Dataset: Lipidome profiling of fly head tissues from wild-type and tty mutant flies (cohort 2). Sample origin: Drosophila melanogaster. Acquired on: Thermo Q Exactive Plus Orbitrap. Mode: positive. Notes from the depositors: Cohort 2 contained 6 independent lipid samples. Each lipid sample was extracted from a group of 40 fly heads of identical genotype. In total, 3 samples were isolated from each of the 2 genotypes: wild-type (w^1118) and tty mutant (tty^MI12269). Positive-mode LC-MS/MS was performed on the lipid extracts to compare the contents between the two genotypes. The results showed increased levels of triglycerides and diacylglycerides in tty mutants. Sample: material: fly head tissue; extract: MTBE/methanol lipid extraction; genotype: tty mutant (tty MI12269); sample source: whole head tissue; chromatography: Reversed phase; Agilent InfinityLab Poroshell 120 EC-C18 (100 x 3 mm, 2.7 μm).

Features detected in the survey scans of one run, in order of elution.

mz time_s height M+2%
370.243 633 2.8e5 -
376.342 633 2.5e5 -
333.151 633 2.4e5 36
957.145 634 1.0e5 -
430.389 634 3.1e5 -
700.483 634 2.6e5 -
494.404 634 2.5e5 -
378.323 634 1.2e5 -
435.269 635 2.0e5 -
465.207 635 1.9e5 -
481.185 635 1.7e5 -
304.261 635 7.4e5 -
318.191 635 5.8e5 -
317.208 635 3.8e5 -
319.185 635 2.5e5 -
683.542 635 1.2e5 -
377.320 636 4.3e5 -
349.237 636 2.3e5 -
678.470 636 2.1e5 -
371.219 636 1.5e5 -
499.360 636 1.4e5 -
628.194 636 1.2e5 -
956.643 636 1.1e5 -
436.342 636 1.4e5 -
406.202 637 2.0e5 -
530.321 637 1.7e5 -
934.630 637 1.6e5 -
914.640 639 1.2e5 -
450.378 640 2.1e5 -
912.617 640 1.7e5 -
303.289 641 2.2e5 -
320.316 641 1.6e5 -
453.333 641 1.2e5 -
325.271 641 4.1e5 -
455.334 641 2.1e5 -
599.402 642 1.4e5 -
913.620 642 1.2e5 -
343.284 642 2.7e5 -
656.457 642 1.3e5 -
318.938 642 1.1e5 -
365.266 643 6.9e5 -
347.258 643 1.1e5 -
870.614 643 1.4e5 -
553.420 643 1.0e5 -
300.199 644 2.6e5 -
353.200 644 2.1e5 -
391.154 644 1.5e5 -
407.349 644 8.1e5 -
381.370 644 4.0e5 -
364.343 644 3.1e5 -
575.402 644 1.7e5 -
457.185 644 1.6e5 -
375.182 645 3.5e5 -
463.201 645 2.3e5 -
353.341 645 1.2e5 -
441.207 645 1.1e5 -
385.367 645 2.5e5 -
315.169 645 2.1e5 -
429.336 645 1.6e5 -
419.261 645 1.2e5 -
656.959 645 1.1e5 -
461.284 646 4.0e5 -
457.408 646 3.3e5 -
405.278 646 2.9e5 -
408.352 646 2.2e5 -
869.593 646 1.8e5 -
323.255 646 1.6e5 -
472.472 646 1.5e5 -
340.292 646 5.4e5 -
891.105 646 2.3e5 -
388.341 646 1.4e5 -
427.320 647 1.1e5 -
868.590 647 3.9e5 -
402.357 648 7.2e5 -
411.308 648 3.7e5 -
518.475 648 2.2e5 -
826.587 648 1.8e5 -
483.255 648 1.3e5 -
831.554 648 1.2e5 -
385.319 648 1.1e5 -
400.322 648 1.0e5 -
406.352 648 1.7e5 -
397.261 648 1.5e5 -
402.299 648 1.4e5 -
367.356 648 1.2e5 -
594.311 649 3.9e5 -
980.146 649 2.0e5 -
397.253 649 2.0e5 -
534.379 649 1.4e5 -
517.472 649 5.3e5 -
735.573 649 4.7e5 -
846.577 649 3.7e5 -
487.317 649 3.2e5 -
890.603 649 2.7e5 -
366.139 649 2.1e5 -
493.335 649 1.5e5 -
979.645 650 5.5e5 16
546.352 650 4.9e5 -
544.337 650 3.3e5 -
518.321 650 3.1e5 -
